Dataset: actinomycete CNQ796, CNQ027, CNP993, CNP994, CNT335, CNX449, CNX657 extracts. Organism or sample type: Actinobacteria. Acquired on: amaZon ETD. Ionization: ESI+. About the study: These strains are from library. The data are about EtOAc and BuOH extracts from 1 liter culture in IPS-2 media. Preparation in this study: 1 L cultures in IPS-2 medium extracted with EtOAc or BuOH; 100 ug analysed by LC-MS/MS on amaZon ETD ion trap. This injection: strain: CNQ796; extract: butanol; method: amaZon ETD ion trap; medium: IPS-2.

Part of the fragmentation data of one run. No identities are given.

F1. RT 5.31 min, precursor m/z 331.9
171.5 14
173.3 8
184.3 21
185.3 10
185.6 7
195.8 13
197.3 22
199.3 23
201.0 8
203.0 19
207.9 8
213.2 44
213.5 16
215.2 26
221.1 7
227.2 13
251.1 21
253.0 23
265.1 32
271.3 40
287.1 18
288.7 12
291.5 34
295.3 15
295.7 8
297.2 11
303.0 18
305.1 14
306.1 23
308.9 13
312.2 23
313.3 100
314.2 48
315.2 19
315.9 21
322.1 13

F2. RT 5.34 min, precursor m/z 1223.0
716.1 4
878.1 16
879.1 3
1040.1 39
1040.4 5
1041.1 9
1222.8 100
1223.1 28

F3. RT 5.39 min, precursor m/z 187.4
115.4 20
125.2 24
127.5 100
128.5 16
129.5 10
130.1 5
136.3 35
141.3 13
143.3 15
145.3 12
146.3 18
151.4 9
159.3 24
164.1 70
164.4 10
165.0 2
168.2 23
169.3 54
169.6 7
170.3 14
172.0 3
174.0 5
179.1 7
182.1 6

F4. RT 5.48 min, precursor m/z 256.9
111.6 12
123.5 13
155.2 6
157.3 9
158.1 4
159.5 12
169.3 41
170.6 8
177.2 19
181.1 13
185.3 14
193.3 18
195.2 8
196.3 29
197.5 12
199.4 9
200.9 12
203.2 5
212.0 3
213.1 22
219.3 18
220.3 40
223.3 6
226.6 8
228.3 12
229.9 5
237.3 72
238.1 100
239.2 81
239.4 22
240.0 17
241.0 22
241.4 9
246.0 19
247.1 3
257.0 7

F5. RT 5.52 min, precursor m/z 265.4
117.4 21
127.0 14
137.8 15
142.4 20
150.4 13
151.3 14
166.4 46
168.4 13
169.2 13
170.3 21
175.1 66
175.4 35
193.3 21
197.0 24
200.3 39
202.9 22
207.3 24
219.2 16
220.1 36
221.3 21
222.5 20
224.1 14
225.1 47
226.1 21
229.1 19
231.2 36
234.1 23
240.0 22
243.0 30
245.8 21
246.3 13
247.1 59
248.2 100
249.1 24
250.0 20
253.1 15

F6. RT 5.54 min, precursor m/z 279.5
120.5 30
137.4 15
149.3 33
155.3 19
166.3 49
182.2 34
185.4 29
189.4 14
190.2 49
191.2 44
193.2 22
201.2 18
205.0 25
205.4 17
207.3 21
216.0 21
217.1 20
218.1 40
219.2 45
225.3 24
233.2 48
234.1 58
237.0 100
243.0 29
245.2 17
248.1 20
249.2 17
250.3 31
251.1 31
255.1 29
255.6 21
257.1 30
260.1 69
261.1 62
263.2 17
272.3 15

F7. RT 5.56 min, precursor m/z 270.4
116.3 9
126.5 14
157.3 10
163.4 9
182.5 13
190.1 13
197.3 25
198.2 9
207.2 10
210.3 10
211.2 100
222.6 10
224.2 20
225.0 8
225.3 14
226.1 9
228.1 21
228.4 10
229.2 35
230.1 14
231.1 13
233.1 28
233.4 10
234.0 30
235.0 19
235.6 12
238.8 9
245.9 8
248.9 14
251.3 21
251.5 15
252.2 38
252.5 12
253.2 76
256.6 10
257.2 9

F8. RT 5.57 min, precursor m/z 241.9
129.4 5
141.0 8
142.9 4
155.2 9
157.2 3
159.4 3
162.1 2
169.4 6
185.4 6
194.2 3
195.2 8
196.3 4
197.0 2
201.1 3
202.1 17
203.1 5
204.2 9
205.3 6
207.3 3
208.5 4
210.2 9
212.5 3
214.4 6
216.4 3
218.5 3
222.3 7
223.2 35
223.4 8
224.2 18
225.3 100
226.2 13
235.4 3

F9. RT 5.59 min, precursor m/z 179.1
110.4 5
116.6 19
118.5 14
137.5 64
137.8 4
138.3 24
140.4 6
141.2 4
143.4 8
152.1 5
154.4 5
155.1 13
157.4 12
159.2 7
160.3 14
161.2 100
161.5 10
162.2 23
163.1 38
166.6 18
167.1 20
168.3 13
174.5 20

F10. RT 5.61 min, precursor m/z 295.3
136.3 12
150.3 14
179.1 16
182.1 21
183.3 9
205.0 8
209.1 9
212.8 14
215.1 22
217.1 15
223.2 13
225.1 11
227.1 26
234.1 8
235.1 10
239.1 9
249.2 20
250.2 11
251.1 9
253.1 9
254.0 11
258.2 28
260.0 24
263.5 8
265.3 12
267.4 8
268.2 9
270.9 9
276.2 100
276.5 14
277.1 53
277.4 11
278.2 22
279.2 9
283.4 13
285.0 8

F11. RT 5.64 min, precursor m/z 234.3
103.7 3
104.5 9
127.2 10
154.9 5
170.2 9
172.4 5
173.2 4
174.1 4
176.2 7
180.3 16
188.2 18
189.2 18
189.4 6
190.2 25
191.1 5
192.2 11
192.6 4
193.1 14
195.2 15
197.2 4
198.3 29
199.5 7
200.3 6
205.3 4
207.3 5
208.1 4
211.0 4
215.2 20
216.2 100
216.5 14
217.1 19
217.3 9
218.0 7
219.2 5
224.8 5
225.6 3

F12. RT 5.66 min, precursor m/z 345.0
136.5 22
185.4 44
199.4 18
213.4 60
215.3 17
227.2 36
254.1 16
255.1 42
256.1 21
257.1 31
261.1 22
262.2 15
265.1 15
280.7 17
283.0 25
284.2 22
299.3 14
300.2 21
302.0 18
302.7 23
307.2 100
308.2 35
309.1 21
310.1 21
321.0 31
321.7 14
323.0 19
325.2 16
326.2 64
326.4 14
327.1 75
328.2 65
328.4 19
329.1 13
337.2 17
337.6 18

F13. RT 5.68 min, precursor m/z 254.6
139.5 6
157.5 6
163.3 6
166.2 11
169.4 15
176.9 6
183.2 32
184.2 10
187.0 6
194.3 11
195.2 36
195.5 7
197.3 18
200.8 7
209.3 9
212.0 20
212.9 9
213.2 6
214.4 11
215.1 13
217.2 23
218.0 13
219.3 18
223.3 18
227.0 6
231.3 28
233.0 9
235.2 37
236.1 22
237.1 100
237.4 20
237.9 11
238.3 5
239.3 11
245.1 8
247.1 8

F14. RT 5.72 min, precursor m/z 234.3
103.6 4
104.7 6
112.6 3
119.4 3
120.9 3
128.4 5
130.5 4
137.5 2
157.1 4
159.4 4
170.3 4
173.4 4
174.0 5
175.0 3
180.3 3
188.3 16
189.2 6
189.4 3
190.2 7
190.6 3
192.3 2
193.1 6
197.2 3
198.3 37
199.2 3
211.1 4
212.3 2
213.0 5
215.2 10
216.2 100
217.2 8
218.2 8
219.1 3
221.1 2
229.0 3

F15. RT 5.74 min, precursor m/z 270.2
102.3 19
140.5 12
149.4 12
155.3 17
156.2 10
161.4 11
170.9 30
173.2 14
184.3 10
187.4 17
188.1 17
189.2 11
190.2 78
207.3 17
211.3 97
211.6 13
212.2 17
213.1 16
215.2 10
225.3 11
226.1 13
227.1 34
229.4 13
231.0 37
232.0 15
233.1 36
233.5 29
234.2 16
251.2 65
251.4 18
252.2 19
253.2 100
254.3 20
260.1 59
266.8 11
270.1 14

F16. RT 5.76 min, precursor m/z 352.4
127.5 3
145.9 3
205.2 5
217.1 3
232.4 4
243.9 3
245.0 5
249.2 6
250.2 5
251.4 4
252.1 4
263.2 3
264.1 5
264.5 3
265.1 8
266.2 5
277.2 12
281.3 3
293.3 3
296.2 4
307.2 3
308.1 5
309.0 3
313.9 3
315.1 8
316.2 6
317.1 9
317.9 4
329.4 100
330.4 16
331.2 3
333.3 9
334.0 6
335.0 9
335.3 3
352.1 3

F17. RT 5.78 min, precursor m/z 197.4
110.5 81
111.2 22
116.1 100
117.0 15
137.5 38
140.1 7
144.5 28
151.2 36
153.5 60
155.2 32
156.1 2
157.0 8
158.0 7
159.2 25
161.3 20
161.8 68
163.4 24
166.0 28
167.3 28
169.3 68
171.2 26
173.2 16
174.1 9
175.3 29
177.0 11
177.8 48
178.4 95
179.2 69
180.2 77
181.0 53
181.3 25
189.1 75
191.0 39
192.6 40

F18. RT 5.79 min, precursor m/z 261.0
127.7 12
136.4 20
160.5 18
173.4 11
174.4 23
176.4 13
179.4 11
187.3 16
198.1 48
204.1 13
215.1 13
216.2 20
217.2 24
218.1 17
219.0 21
222.9 16
226.0 16
226.7 19
229.0 12
231.2 21
233.2 100
234.1 13
237.8 30
239.2 13
240.2 17
241.2 59
241.8 59
242.2 64
243.3 96
244.2 39
244.8 34
245.3 38
250.7 20
251.8 13
254.3 23
261.3 15

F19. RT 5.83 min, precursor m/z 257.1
135.4 19
155.3 15
157.2 12
169.2 100
169.8 14
173.3 12
187.4 17
194.0 15
195.0 12
197.2 19
199.0 39
199.4 15
201.0 26
203.5 14
209.0 16
213.2 14
214.1 19
217.2 15
219.1 34
220.3 18
221.2 18
223.1 15
227.3 14
229.3 22
230.3 25
232.3 15
233.9 15
236.0 18
237.6 18
238.2 49
239.2 94
239.6 35
240.2 28
241.3 17
245.8 13
247.2 12

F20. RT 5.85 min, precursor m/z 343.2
163.3 6
185.3 13
213.3 14
214.3 9
227.2 14
252.4 8
252.8 8
255.2 24
257.2 11
261.2 36
261.4 12
262.2 15
263.2 13
265.1 6
269.0 11
270.3 8
272.5 7
274.2 10
282.1 7
284.5 5
286.3 7
299.4 12
302.8 9
306.1 10
307.1 100
307.4 16
308.2 12
320.0 13
320.9 11
323.2 7
324.2 17
324.6 14
325.1 17
326.2 13
326.9 7
337.5 10

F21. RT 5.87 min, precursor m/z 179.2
119.4 19
120.5 9
122.5 15
137.5 100
137.7 15
139.5 12
145.3 26
148.2 9
150.3 22
155.2 5
160.2 44
161.3 35
161.5 17
162.1 21
163.2 52
168.3 17
172.5 35
179.5 34

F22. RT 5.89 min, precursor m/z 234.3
103.6 12
104.5 8
117.7 3
118.3 6
129.5 4
130.4 3
141.1 3
153.4 5
159.2 3
170.3 6
174.3 4
180.2 4
187.1 4
188.3 11
189.0 2
189.3 6
190.3 8
192.0 2
192.6 5
193.1 6
197.7 7
198.2 33
198.6 4
205.1 3
207.1 4
213.2 5
215.2 16
216.2 100
216.5 10
217.2 13
218.2 11
225.2 8

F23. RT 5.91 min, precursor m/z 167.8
120.5 38
121.4 10
123.4 71
123.8 9
125.4 19
126.3 100
126.7 13
127.3 18
127.9 3
129.5 12
131.0 2
134.3 23
135.0 29
137.8 18
141.1 11
142.5 10
143.1 4
144.2 15
148.1 7
149.3 50
151.4 51
152.4 15
155.0 2

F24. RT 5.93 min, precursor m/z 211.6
116.4 9
127.4 9
135.5 12
138.2 4
151.3 8
155.0 3
157.3 9
164.4 10
168.1 2
171.3 14
172.1 16
173.1 73
175.3 9
179.3 51
180.4 8
183.3 42
187.1 2
188.3 24
189.0 17
190.1 6
191.2 8
192.2 16
193.2 100
194.3 24
195.2 28
195.5 10
197.3 12
198.1 3
199.6 19
200.0 6

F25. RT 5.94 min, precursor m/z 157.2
102.5 6
107.5 8
111.6 27
112.6 53
113.6 12
114.9 15
115.5 10
116.4 21
117.0 15
118.4 27
121.9 34
128.4 17
128.8 13
131.3 25
139.5 41
140.4 57
141.5 68
147.3 100

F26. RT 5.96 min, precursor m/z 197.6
110.4 29
112.0 5
113.3 22
127.7 21
136.3 17
137.3 23
152.4 19
153.4 20
154.4 29
155.3 52
159.2 13
161.5 46
168.0 11
169.4 46
170.2 46
178.2 30
179.3 100
180.3 32
181.3 36
186.3 25

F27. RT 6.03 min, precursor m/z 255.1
123.5 9
125.6 15
141.6 8
163.4 8
165.2 25
167.1 11
169.3 51
175.4 15
182.2 9
183.2 19
184.1 24
191.4 8
193.5 8
194.3 30
195.3 21
196.3 8
196.9 17
208.3 20
210.3 7
213.0 33
215.1 6
217.2 7
218.2 6
219.2 45
220.1 6
222.3 7
232.1 6
234.9 12
236.1 100
237.2 71
237.4 26
238.1 24
239.2 43
241.3 13
241.9 8
247.9 14

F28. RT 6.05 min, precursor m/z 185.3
127.4 67
127.9 3
129.1 6
133.0 32
139.4 22
141.3 100
141.5 17
142.2 33
143.2 25
144.3 22
145.3 55
147.7 60
157.5 22
161.1 14
166.3 41
166.8 11
167.3 79
168.6 23
169.3 52
170.3 25
170.9 11
172.1 3
173.6 24
176.0 15
183.1 14

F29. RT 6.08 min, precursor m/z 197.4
110.5 50
113.5 26
125.3 24
141.5 16
150.3 28
152.5 25
155.2 20
159.3 61
161.4 21
162.2 22
163.9 48
169.4 84
172.1 8
173.1 9
175.1 2
177.4 22
178.6 35
179.3 100
180.2 29
181.2 46
181.6 19
187.3 17
195.5 17
197.2 5

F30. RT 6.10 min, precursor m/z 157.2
102.0 9
111.8 6
114.6 27
114.9 10
115.9 9
116.8 44
118.6 17
120.4 44
123.5 5
127.6 6
128.5 62
128.8 34
129.5 11
131.5 12
139.4 90
140.3 67
141.3 100
141.6 5
143.0 24
147.4 13
157.1 48

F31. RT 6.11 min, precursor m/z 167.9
109.5 35
110.9 5
121.1 14
121.7 12
122.6 15
122.9 6
123.6 69
124.9 16
126.3 100
126.5 26
126.9 6
127.4 13
127.9 5
128.9 7
131.5 19
136.4 39
137.5 14
144.3 59
145.9 3
148.5 20
149.3 91
151.3 66
151.8 34
159.5 19

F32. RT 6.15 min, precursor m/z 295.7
157.3 10
171.2 14
182.3 38
195.2 16
205.1 21
208.1 13
217.1 95
221.1 15
223.2 18
224.1 15
225.2 10
227.3 11
232.2 25
235.1 62
237.1 12
245.5 13
248.2 13
249.2 21
250.0 10
252.2 16
253.0 12
258.2 24
259.1 14
259.5 12
260.1 24
261.1 17
272.1 11
273.2 12
273.9 16
276.2 100
277.2 50
278.2 20
279.2 42
280.0 22
281.1 12
283.2 15

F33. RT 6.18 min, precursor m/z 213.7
102.5 5
126.3 5
126.7 4
127.3 4
141.4 2
143.3 4
152.5 4
153.9 3
167.4 2
168.1 7
169.3 4
171.2 9
172.1 3
173.2 100
173.5 7
174.2 10
175.2 11
177.3 11
180.2 3
181.2 3
182.1 7
184.2 3
189.2 9
191.2 13
194.2 12
195.2 30
196.2 14
197.1 4
198.2 12
199.3 3
207.5 12

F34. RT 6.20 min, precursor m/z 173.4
115.4 26
119.3 25
125.9 3
127.3 100
127.6 16
128.7 22
129.3 25
130.3 17
132.4 47
137.1 11
138.3 18
143.3 70
144.2 15
146.3 30
150.2 48
154.5 27
155.4 30
156.4 62
156.7 13
157.2 23
165.3 13
170.1 5

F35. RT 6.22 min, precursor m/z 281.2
155.3 15
157.4 21
182.2 34
190.2 99
191.0 24
193.1 43
195.1 13
198.4 24
202.2 25
205.2 32
207.1 25
209.0 29
210.2 15
218.1 14
219.2 21
221.3 15
227.2 15
234.1 73
235.2 22
236.0 32
236.7 33
238.0 13
242.2 17
244.2 13
245.2 46
246.1 45
247.1 100
251.9 61
253.0 29
256.1 21
257.3 13
259.0 25
262.2 68
263.2 80
264.2 56
265.3 89

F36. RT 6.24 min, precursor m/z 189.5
102.6 52
102.9 6
111.9 3
117.0 3
119.4 14
128.5 22
142.5 9
144.3 13
145.3 8
146.2 7
147.2 3
148.4 6
149.1 5
150.9 4
158.3 6
160.4 6
165.4 5
167.2 5
170.3 27
171.2 20
172.2 14
173.2 100
173.6 9
174.3 20
179.5 9
179.9 7

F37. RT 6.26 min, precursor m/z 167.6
109.8 8
120.5 16
122.5 8
123.5 23
124.1 4
126.3 100
129.0 3
131.6 8
139.3 7
140.4 10
144.3 29
144.5 14
149.3 34
151.5 15
152.5 12
154.4 9
159.3 18
159.9 2
167.4 7

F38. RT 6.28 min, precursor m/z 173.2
112.4 19
115.4 13
119.6 14
127.4 84
132.3 68
132.5 19
142.0 14
142.4 29
143.3 100
144.2 14
144.4 13
145.6 13
150.3 25
154.3 22
155.3 65
156.4 59
157.2 23
158.1 3
159.5 13

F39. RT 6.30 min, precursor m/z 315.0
167.5 11
175.3 11
181.2 10
199.3 53
199.6 12
216.2 19
218.0 9
225.1 37
225.3 9
226.2 9
227.3 96
234.1 24
243.1 11
248.6 9
251.0 18
253.2 13
255.1 23
255.4 10
257.3 15
269.3 29
270.2 10
272.2 10
274.0 9
275.2 38
277.0 16
278.1 57
278.5 15
279.2 9
280.0 11
288.0 15
293.0 8
296.1 26
297.2 51
298.1 100
299.2 17
307.1 34

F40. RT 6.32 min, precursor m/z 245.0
127.4 6
138.5 7
156.3 14
157.1 11
157.7 6
169.3 7
173.4 6
175.5 7
176.3 27
181.3 19
185.8 6
186.9 4
190.1 15
193.3 7
198.5 7
199.3 23
200.1 32
201.2 35
202.0 4
203.1 8
205.3 5
209.3 7
213.4 8
215.1 5
217.2 29
218.1 10
225.2 100
225.5 8
226.2 28
227.3 45
228.0 9
228.3 9
231.2 5
235.3 7
236.1 7
245.1 13
